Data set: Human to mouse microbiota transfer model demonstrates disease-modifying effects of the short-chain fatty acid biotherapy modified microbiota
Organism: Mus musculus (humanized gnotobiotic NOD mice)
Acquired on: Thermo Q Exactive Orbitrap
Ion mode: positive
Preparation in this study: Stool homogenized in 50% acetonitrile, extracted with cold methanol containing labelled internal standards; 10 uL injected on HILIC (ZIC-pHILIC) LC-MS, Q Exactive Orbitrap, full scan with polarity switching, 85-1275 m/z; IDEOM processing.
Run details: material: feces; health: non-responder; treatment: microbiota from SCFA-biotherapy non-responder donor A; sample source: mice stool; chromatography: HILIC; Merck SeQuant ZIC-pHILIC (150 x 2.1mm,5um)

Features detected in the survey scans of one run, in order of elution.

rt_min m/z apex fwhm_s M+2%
9.96 207.0799 3.1e6 12 -
9.96 167.0823 2.3e6 12 -
9.96 426.2243 2.3e6 25 -
9.96 318.1182 1.4e6 83 -
9.96 367.1503 1.1e6 6 -
9.98 277.1168 4.6e6 20 -
9.98 410.1308 3.0e6 16 -
9.98 201.0959 2.3e6 19 -
9.98 295.1589 1.6e6 28 -
9.98 329.1345 1.5e6 23 -
9.98 397.1630 1.4e6 45 -
9.98 229.0694 1.4e6 64 -
9.98 269.1371 1.3e6 14 -
9.98 542.3433 1.2e6 46 -
9.98 211.0711 1.2e6 43 -
9.98 302.1575 1.1e6 25 -
10.00 206.0665 3.5e6 15 -
10.00 278.1391 1.2e6 13 -
10.01 229.1440 2.2e6 13 -
10.01 358.1629 2.0e6 58 -
10.01 148.1124 1.6e6 16 -
10.01 254.1505 1.0e6 22 -
10.03 175.1234 3.9e6 16 -
10.03 381.1655 3.0e6 38 -
10.03 239.1395 2.6e6 22 -
10.03 406.1494 2.2e6 14 -
10.03 247.1549 1.9e6 10 -
10.03 211.1335 1.3e6 14 -
10.03 338.1430 1.3e6 32 -
10.03 219.1136 1.3e6 15 -
10.04 238.1281 3.2e6 15 -
10.04 190.0982 3.0e6 16 -
10.04 216.0981 1.6e6 37 -
10.04 370.1498 1.5e6 19 -
10.04 374.1436 1.0e6 14 -
10.06 378.1185 2.2e6 67 -
10.06 266.1754 1.5e6 15 -
10.06 272.1491 1.1e6 23 -
10.07 198.1131 2.8e6 27 -
10.07 193.0978 1.3e6 25 -
10.07 208.0609 1.2e6 26 -
10.07 356.0749 1.2e6 15 -
10.09 230.9939 1.9e6 16 -
10.09 268.0815 1.7e6 51 -
10.09 341.2632 1.1e6 25 -
10.10 243.0868 4.3e6 74 -
10.10 137.0271 2.1e6 27 -
10.10 217.0906 1.5e6 33 -
10.13 224.1143 4.1e6 21 -
10.13 304.1653 3.0e6 17 -
10.13 335.0960 1.7e6 14 -
10.13 114.0552 1.3e6 48 -
10.15 260.1496 5.2e6 22 -
10.15 282.0973 2.5e6 22 -
10.15 195.0870 1.7e6 15 -
10.15 172.1086 1.3e6 21 -
10.15 335.1448 1.2e6 54 -
10.16 281.1116 4.8e6 21 -
10.16 200.1287 3.8e6 17 -
10.16 186.1130 2.6e6 15 -
10.16 255.0973 1.4e6 29 -
10.16 233.0660 1.4e6 36 -
10.16 138.0433 1.3e6 14 -
10.16 268.1041 1.1e6 23 -
10.18 337.1392 4.1e6 49 -
10.18 159.0281 3.3e6 15 -
10.18 355.1490 2.4e6 21 -
10.18 199.1083 1.4e6 27 -
10.18 364.1383 1.2e6 11 -
10.18 142.0503 1.1e6 34 -
10.19 114.0664 4.6e6 13 -
10.19 247.0802 2.7e6 18 -
10.19 401.1938 1.3e6 41 -
10.19 423.1781 1.2e6 35 -
10.19 353.1347 1.1e6 32 -
10.21 243.0981 2.6e6 33 -
10.21 541.3396 2.4e6 53 -
10.21 242.1238 1.4e6 15 -
10.21 579.3157 1.3e6 16 -
10.21 352.1393 1.2e6 15 -
10.21 377.2222 1.1e6 20 -
10.22 160.0609 2.5e6 18 -
10.22 231.1171 1.9e6 27 -
10.22 181.0976 1.3e6 17 -
10.22 370.1768 1.3e6 14 -
10.22 350.1238 1.1e6 43 -
10.22 476.1745 1.1e6 8 -
10.22 169.0693 1.0e6 13 -
10.24 274.0925 4.5e6 46 -
10.24 306.1555 2.8e6 29 -
10.24 344.1469 1.1e6 26 -
10.24 396.1288 1.1e6 37 -
10.25 238.0939 1.4e6 25 -
10.25 307.1285 1.2e6 30 -
10.27 198.0878 3.0e6 15 -
10.27 202.0539 1.2e6 8 -
10.28 222.0878 4.4e6 26 -
10.28 283.1286 3.4e6 25 -
10.28 284.1364 2.5e6 14 -
10.28 258.1455 2.0e6 25 -
10.28 226.1188 1.6e6 23 -
10.28 216.1347 1.5e6 21 -
10.28 133.0862 1.3e6 12 -
10.28 208.0716 1.2e6 17 -
10.28 93.0547 1.1e6 29 -
10.30 151.0969 2.6e6 17 -
10.30 184.1086 1.4e6 15 -
10.30 263.0644 1.3e6 13 -
10.30 172.0608 1.2e6 39 -
10.31 273.1178 2.7e6 44 -
10.31 216.1235 2.5e6 29 -
10.31 199.0719 1.7e6 19 -
10.31 173.0796 1.6e6 24 -
10.31 355.1867 1.3e6 78 -
10.31 340.1390 1.1e6 8 -
10.31 277.1400 1.1e6 39 -
10.33 218.0928 4.5e6 23 -
10.33 398.1440 3.8e6 47 -
10.33 178.0616 2.5e6 15 -
10.33 192.1238 2.3e6 21 -
10.33 268.1545 1.4e6 21 -
10.33 306.1818 1.1e6 8 -
10.34 115.0868 4.7e6 12 -
10.34 212.1042 2.4e6 14 -
10.34 218.0487 1.5e6 27 -
10.34 307.1655 1.4e6 31 -
10.34 447.2168 1.3e6 16 -
10.34 384.1277 1.0e6 5 -
10.36 196.0044 2.0e6 10 -
10.36 291.1192 1.7e6 9 -
10.36 206.0454 1.5e6 15 -
10.36 219.0972 1.3e6 35 -
10.36 266.1243 1.3e6 40 -
10.36 418.1715 1.1e6 28 -
10.37 328.1244 1.7e6 18 -
10.37 255.1068 1.3e6 22 -
10.37 169.0615 1.3e6 22 -
10.37 157.0613 1.1e6 15 -
10.39 305.1169 1.6e6 11 -
10.39 165.0762 1.5e6 15 -
10.39 374.1579 1.5e6 10 -
10.39 317.1347 1.1e6 57 -
10.39 257.1247 1.0e6 16 -
10.40 264.0867 1.6e6 25 -
10.40 209.1289 1.4e6 25 -
10.40 180.0660 1.3e6 68 -
10.40 349.1396 1.2e6 73 -
10.40 194.1182 1.2e6 82 -
10.42 329.1470 3.2e6 16 -
10.42 155.0454 1.8e6 10 -
10.42 138.0189 1.3e6 10 -
10.42 348.1289 1.2e6 49 -
10.42 353.1542 1.1e6 8 -
10.42 376.1604 1.0e6 6 -
10.43 309.1446 3.9e6 24 -
10.43 323.1241 3.6e6 32 -
10.43 294.0954 3.4e6 22 -
10.43 173.0925 1.3e6 12 -
10.43 358.1483 1.2e6 17 -
10.45 232.1297 2.4e6 42 -
10.45 401.1667 1.6e6 41 -
10.45 404.1546 1.1e6 14 -
10.46 321.1061 2.7e6 26 -
10.46 132.0658 1.8e6 18 -
10.46 286.1118 1.8e6 9 -
10.46 159.0653 1.2e6 24 -
10.46 382.1504 1.1e6 13 -
10.48 130.0501 3.4e6 25 -
10.48 236.1033 3.0e6 16 -
10.48 263.1020 1.1e6 57 -
10.49 250.0720 1.3e6 24 -
10.49 332.1695 1.3e6 15 -
10.51 162.1129 4.7e6 19 -
10.51 515.3306 3.9e6 20 -
10.51 341.1692 3.9e6 20 -
10.51 430.3032 1.3e6 48 -
10.51 391.1871 1.2e6 16 -
10.51 388.1486 1.1e6 8 -
10.51 189.1239 1.1e6 8 -
10.53 253.1186 3.3e6 19 -
10.53 280.1181 3.2e6 15 -
10.53 188.1034 2.5e6 19 -
10.53 303.1551 2.3e6 20 -
10.53 92.1103 1.8e6 14 -
10.53 467.2511 1.5e6 14 -
10.53 220.0828 1.5e6 34 -
10.53 215.1395 1.4e6 25 -
10.53 215.0923 1.2e6 46 -
10.53 241.1551 1.1e6 37 -
10.53 179.0820 1.1e6 19 -
10.53 438.1962 1.0e6 9 -
10.54 251.1028 5.2e6 41 -
10.54 226.0695 3.5e6 31 -
10.54 367.1698 2.3e6 14 -
10.54 271.1405 2.3e6 17 -
10.54 410.2014 1.7e6 18 -
10.54 237.0875 1.2e6 27 -
10.54 209.0923 1.1e6 35 -
10.56 347.0951 3.6e6 19 -
10.56 370.2080 2.1e6 19 -
10.56 358.1123 1.5e6 33 -
10.56 165.1026 1.4e6 20 -
10.56 307.0900 1.1e6 15 -
10.56 141.0841 1.1e6 16 -
10.56 325.1137 1.0e6 10 -
10.57 129.0548 2.5e6 37 -
10.57 141.0548 2.2e6 15 -
10.57 302.1557 1.8e6 21 -
10.57 456.2077 1.4e6 14 -
10.57 335.1809 1.4e6 18 -
10.57 359.1576 1.4e6 10 -
10.57 142.0865 1.3e6 19 -
10.57 372.0748 1.2e6 19 -
10.57 431.2133 1.0e6 11 -
10.59 86.0965 5.4e6 6 -
10.59 143.0706 1.4e6 23 -
10.60 348.1778 4.9e6 26 -
10.60 203.0556 1.2e6 18 -
10.62 449.2322 5.4e6 16 -
10.62 245.1127 4.2e6 36 -
10.62 310.1282 2.3e6 24 -
10.62 370.1621 2.2e6 18 -
10.62 340.1395 1.9e6 23 -
10.62 452.1769 1.5e6 54 -
10.62 302.0930 1.5e6 39 -
10.62 291.1336 1.3e6 35 -
10.62 250.1431 1.2e6 18 -
10.62 353.1338 1.2e6 20 -
10.62 362.1432 1.2e6 30 -
10.62 329.1697 1.1e6 12 -
10.62 196.6006 1.1e6 5 -
10.63 187.0799 5.3e6 18 -
10.63 308.1348 4.7e6 16 -
10.63 210.0875 4.2e6 30 -
10.63 156.0769 3.7e6 15 -
10.63 213.0776 3.4e6 20 -
10.63 146.0814 2.5e6 18 -
10.63 142.0633 2.4e6 14 -
10.63 206.0818 1.6e6 21 -
10.63 397.1613 1.5e6 53 -
10.63 242.1390 1.5e6 30 -
10.63 95.0604 1.2e6 18 -
10.63 170.0928 1.2e6 13 -
10.63 317.1347 1.1e6 26 -
10.63 479.2030 1.1e6 11 -
10.63 192.0662 1.0e6 30 -
10.65 189.0874 5.2e6 29 -
10.65 206.0664 2.6e6 22 -
10.65 147.0654 2.4e6 65 -
10.65 361.1624 1.3e6 28 -
10.65 365.2191 1.2e6 20 -
10.65 286.1413 1.2e6 42 -
10.65 279.1081 1.2e6 11 -
10.65 252.1229 1.0e6 5 -
10.66 164.0921 5.2e6 20 -
10.66 345.2499 3.3e6 18 -
10.66 355.2232 2.7e6 10 -
10.66 331.1503 2.0e6 26 -
10.66 280.0927 1.4e6 22 -
10.66 363.1550 1.1e6 5 -
10.66 328.1018 1.0e6 25 -
10.68 240.0870 5.3e6 46 -
10.68 392.1554 3.8e6 36 -
10.68 314.1595 3.6e6 78 -
10.68 211.1180 2.2e6 17 -
10.68 231.0976 1.7e6 18 -
10.68 483.2474 1.2e6 14 -
10.68 179.1071 1.2e6 38 -
10.69 175.1082 1.7e6 19 -
10.69 188.1286 1.4e6 32 -
10.69 263.1326 1.4e6 28 -
10.71 194.1029 2.8e6 17 -
10.71 246.1452 2.8e6 21 -
10.71 341.1844 1.3e6 20 -
10.71 241.0815 1.1e6 9 -
10.71 423.1770 1.1e6 20 -
10.72 227.1394 4.1e6 24 -
10.72 233.1005 3.0e6 12 -
10.72 342.1184 1.2e6 100 -
10.72 243.0974 1.1e6 8 -
10.74 217.0982 2.7e6 15 -
10.74 148.0394 1.3e6 17 -
10.74 211.0696 1.1e6 16 -
10.74 269.1497 1.0e6 18 -
10.75 222.1340 5.3e6 16 -
10.75 159.0767 3.5e6 23 -
10.75 329.1344 2.4e6 16 -
10.75 208.0225 2.0e6 16 -
10.75 243.1344 1.5e6 82 -
10.75 255.0861 1.4e6 36 -
10.77 252.0247 3.5e6 18 -
10.77 368.1333 3.1e6 22 -
10.77 221.0926 2.6e6 16 -
10.77 333.1331 2.1e6 12 -
10.77 291.1558 1.9e6 15 -
10.77 250.0935 1.1e6 62 -
10.78 373.1599 2.5e6 26 -
10.78 223.1081 2.1e6 30 -
10.78 134.0602 1.9e6 14 -
10.78 459.0782 1.3e6 7 -
10.78 260.1249 1.1e6 15 -
10.80 167.0819 5.2e6 14 -
10.80 300.1202 2.3e6 20 -
10.80 205.1189 1.2e6 25 -
10.80 334.1500 1.1e6 25 -
10.81 208.0403 4.8e6 14 -
10.81 350.1819 1.6e6 34 -
10.81 310.0921 1.5e6 18 -
10.81 415.1150 1.5e6 12 -
10.81 200.1032 1.5e6 25 -
10.81 246.0168 1.4e6 14 -
10.81 333.1155 1.4e6 30 -
10.81 252.1596 1.4e6 14 -
10.81 332.1832 1.1e6 32 -
10.83 187.0582 3.1e6 24 -
10.83 138.0494 3.0e6 14 -
10.83 208.0771 2.7e6 14 -
10.83 234.0874 1.9e6 15 -
10.83 508.1433 1.6e6 14 -
10.83 144.0446 1.3e6 15 -
10.83 380.1811 1.1e6 5 -
10.84 208.0292 4.5e6 7 -
10.84 271.0814 3.6e6 23 -
10.84 453.2353 3.0e6 14 -
10.84 146.0715 2.5e6 27 -
10.84 208.0875 2.4e6 9 -
10.84 298.0905 1.9e6 22 -
10.84 406.1712 1.8e6 34 -
10.84 232.0818 1.8e6 12 -
10.84 244.1545 1.6e6 18 -
10.84 221.1123 1.3e6 13 -
10.84 190.0983 1.2e6 14 -
10.84 158.0927 1.1e6 16 -
10.84 241.1551 1.1e6 13 -
10.84 258.1456 1.0e6 14 -
10.86 214.0714 3.4e6 23 -
10.86 275.1436 3.2e6 17 -
10.86 208.1179 2.0e6 16 -
10.86 324.1105 2.0e6 13 -
10.86 498.1237 1.8e6 15 -
10.86 340.1570 1.3e6 11 -
10.86 303.1053 1.1e6 27 -
10.86 488.3087 1.1e6 8 -
10.86 116.0495 1.0e6 14 -
10.87 342.1557 4.9e6 29 -
10.87 288.1435 4.9e6 21 -
10.87 202.1191 4.2e6 26 -
10.87 184.1085 3.6e6 15 -
10.87 308.1242 2.8e6 8 -
10.87 217.1076 2.0e6 34 -
10.87 266.0887 1.9e6 20 -
10.87 310.1498 1.6e6 28 -
10.87 225.0980 1.2e6 29 -
10.87 230.0549 1.1e6 5 -
10.87 138.0436 1.1e6 6 -
10.89 244.1292 4.1e6 28 -
10.89 175.0794 3.0e6 14 -
10.89 227.1281 3.0e6 18 -
10.89 198.0876 2.7e6 15 -
10.89 383.1816 2.7e6 7 -
10.89 193.1422 1.4e6 45 -
10.89 336.1922 1.4e6 8 -
10.89 439.2183 1.3e6 21 -
10.89 142.0502 1.2e6 51 -
10.89 390.2028 1.2e6 18 -
10.90 334.1764 3.3e6 15 -
10.90 349.1509 2.1e6 10 -
10.90 354.1179 1.5e6 15 -
10.90 318.1540 1.2e6 11 -
10.90 319.1495 1.1e6 21 -
10.90 418.1714 1.0e6 25 -
10.92 282.1334 2.9e6 49 -
10.92 222.0878 2.4e6 20 -
10.92 214.1190 2.1e6 23 -
10.92 225.1228 1.5e6 23 -
10.92 184.0722 1.3e6 15 -
10.92 317.1709 1.2e6 24 -
10.92 738.8945 1.1e6 21 -
10.92 169.0692 1.0e6 8 -
10.93 214.1079 3.9e6 25 -
10.93 295.1425 3.8e6 15 -
10.93 199.0800 2.3e6 17 -
10.93 353.1341 1.4e6 40 -
10.95 257.1245 2.0e6 16 -
10.95 237.1349 1.8e6 19 -
10.95 299.1601 1.8e6 26 -
10.95 260.1023 1.2e6 9 -
10.96 417.2019 1.6e6 57 -
10.96 205.0906 1.2e6 29 -
10.96 362.1433 1.1e6 6 -
10.98 272.1248 3.2e6 53 -
10.98 305.1500 2.7e6 18 -
10.98 196.0611 2.6e6 56 -
10.98 421.1583 2.3e6 19 -
10.98 382.1625 2.0e6 28 -
10.98 159.0634 1.4e6 25 -
10.98 476.1751 1.2e6 20 -
10.98 262.0924 1.0e6 5 -
10.99 215.1029 3.4e6 19 -
10.99 255.0973 2.3e6 34 -
